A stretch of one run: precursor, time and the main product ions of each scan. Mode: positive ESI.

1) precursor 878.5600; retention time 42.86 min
287.0673 47, 511.7808 45, 524.5382 60, 550.4251 46, 599.6230 101, 623.6990 98, 624.6134 58, 632.6951 52, 637.6189 47, 646.5660 127, 679.5685 51, 693.6814 311, 710.2141 57, 712.5659 48, 718.6407 50, 751.6969 53, 780.7573 188, 791.6742 592, 794.6151 57, 818.8462 107, 819.8959 232, 820.7383 530, 824.8638 104, 834.9246 96, 842.6954 149, 860.6785 999, 861.7058 276, 869.2434 70

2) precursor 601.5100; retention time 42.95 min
203.2319 34, 269.3004 45, 270.2988 59, 271.3109 41, 313.3666 511, 314.3583 999, 315.3539 555, 583.6491 56

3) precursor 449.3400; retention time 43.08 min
85.1184 40, 126.8991 34, 141.1472 79, 151.1722 47, 165.0270 65, 281.3329 40, 290.2032 113, 291.3083 54, 295.1398 52, 308.2359 127, 309.2981 180, 313.3755 50, 375.4477 52, 389.4623 87, 390.4641 31, 391.4683 110, 393.4408 36, 404.3022 87, 417.4712 30, 431.4437 999, 432.4318 140

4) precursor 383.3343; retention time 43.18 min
109.1370 37, 148.8923 38, 163.1258 126, 189.1581 33, 191.0854 31, 225.2535 62, 239.1592 39, 243.2624 44, 247.2776 232, 253.2218 47, 257.2888 128, 271.2610 82, 305.3595 39, 322.3879 63, 323.3184 140, 325.3840 358, 327.3176 109, 341.3685 34, 347.3721 48, 365.3533 999, 366.4072 282

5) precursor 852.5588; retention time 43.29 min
184.0360 45, 255.2953 49, 353.4162 36, 446.4263 32, 634.6646 55, 650.0035 50, 654.1057 39, 661.4550 32, 666.6478 37, 667.6743 157, 705.9148 33, 711.7429 89, 712.7654 50, 735.7209 37, 765.0449 79, 765.6814 172, 772.3164 46, 788.6819 34, 794.7604 131, 802.6375 51, 809.6846 38, 816.7706 44, 817.6812 35, 818.9698 81, 820.7343 98, 834.7313 999, 835.7451 105, 843.9778 83

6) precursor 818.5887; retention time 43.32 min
184.0474 153, 337.3290 158, 339.3097 182, 623.5970 294, 633.7328 51, 646.5856 246, 677.8470 33, 678.6510 90, 737.7137 74, 755.6942 41, 759.6365 55, 782.6953 45, 784.7046 169, 800.7115 999

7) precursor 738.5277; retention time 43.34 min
184.1172 115, 185.0990 33, 283.3351 33, 301.3560 35, 364.3427 263, 375.3367 999, 458.4302 32, 468.5021 72, 486.4332 34, 597.5214 406, 602.6848 113, 675.6273 37, 680.7177 46, 682.4539 45, 720.6514 579, 721.6780 67

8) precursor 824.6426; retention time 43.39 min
184.0732 455, 227.2002 955, 255.2317 999

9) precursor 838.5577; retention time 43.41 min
184.0000 93, 653.6245 91, 802.6678 337, 804.6572 195, 820.6702 999

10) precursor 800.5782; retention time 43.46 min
184.0167 999, 524.5684 30, 617.5854 43, 782.6661 384, 783.5828 45

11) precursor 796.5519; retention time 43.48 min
184.0165 999, 457.2927 56, 458.3079 45, 459.3344 85, 460.3741 65, 496.5025 33, 549.6058 45, 601.5756 39, 624.6199 209, 655.7078 34, 778.6288 89

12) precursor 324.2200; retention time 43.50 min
126.8926 378, 149.0231 999, 158.8873 364, 159.8849 395, 163.8743 360, 184.0718 353, 295.8473 388, 296.7791 373, 306.0310 374, 306.1701 585

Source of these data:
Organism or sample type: Mus musculus; MERS coronavirus
Mass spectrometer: LTQ Orbitrap Velos
Preparation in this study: MPLEx chloroform/methanol extraction of lung homogenate; lipid (organic) phase analysed by LC-MS/MS on an LTQ Orbitrap Velos, positive mode, HSS T3 column.
Sample: time: day 4; method: lipidomics LC-MS/MS positive mode, LTQ Orbitrap Velos, HSS T3; dose: 5x10^6 pfu; treatment: icMERS-CoV MA1 infection, 5x10^6 pfu; strain: C57BL/6J-hDPP4; material: lung
Project: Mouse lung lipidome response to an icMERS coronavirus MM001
